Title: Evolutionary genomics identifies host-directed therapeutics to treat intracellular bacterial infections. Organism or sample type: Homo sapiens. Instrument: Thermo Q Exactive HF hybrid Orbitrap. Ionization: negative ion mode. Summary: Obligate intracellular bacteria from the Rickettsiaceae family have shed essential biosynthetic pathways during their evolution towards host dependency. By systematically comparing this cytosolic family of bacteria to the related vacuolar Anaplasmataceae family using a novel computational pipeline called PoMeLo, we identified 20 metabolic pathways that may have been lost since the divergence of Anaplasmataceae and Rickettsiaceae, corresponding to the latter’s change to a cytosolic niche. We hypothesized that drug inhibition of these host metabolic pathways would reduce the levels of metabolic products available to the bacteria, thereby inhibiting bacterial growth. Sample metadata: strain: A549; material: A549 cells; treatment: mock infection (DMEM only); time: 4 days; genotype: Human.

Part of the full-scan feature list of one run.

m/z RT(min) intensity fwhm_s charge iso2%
550.3157 6.41 1.4e5 3 1 -
712.4368 6.41 1.1e5 4 1 -
334.9973 6.41 1.1e5 8 - -
61.9882 6.42 1.2e6 3 - -
520.2684 6.42 2.8e5 3 1 -
635.3209 6.42 2.0e5 3 1 -
317.0066 6.42 1.5e5 19 - -
647.3211 6.42 1.5e5 3 - -
315.0810 6.43 2.2e5 5 - -
314.2086 6.43 1.1e5 3 - -
237.0648 6.44 1.2e6 5 1 35
264.0838 6.44 8.3e5 5 1 -
197.0567 6.44 6.2e5 7 1 -
330.9695 6.44 1.7e5 8 - -
123.0563 6.44 1.5e5 6 - -
153.0669 6.44 1.5e5 7 - -
69.0349 6.44 1.4e5 4 - -
645.3056 6.44 1.1e5 3 1 -
433.1398 6.44 1.1e5 4 - -
61.9882 6.44 1.1e6 2 - -
259.1299 6.44 1.4e5 2 - -
302.9911 6.44 1.2e5 17 - -
267.0212 6.45 3.8e5 6 1 34
191.0197 6.45 1.4e5 10 - -
285.0004 6.46 2.3e5 16 - -
510.3203 6.46 2.0e5 3 1 -
494.2528 6.46 1.3e6 4 1 -
607.2894 6.48 2.2e5 3 1 -
90.9882 6.48 2.5e5 8 - -
595.2896 6.49 8.2e5 3 1 -
255.8222 6.49 5.8e5 3 - -
257.8192 6.49 5.8e5 3 - -
189.8580 6.49 3.5e5 3 - -
158.8466 6.49 2.7e5 3 - -
299.0319 6.49 2.6e5 8 - -
91.0199 6.49 2.5e5 3 - -
259.8161 6.49 2.1e5 3 - -
165.0224 6.49 1.9e5 12 - -
232.9313 6.49 1.8e5 18 - -
195.8108 6.49 1.4e5 3 - -
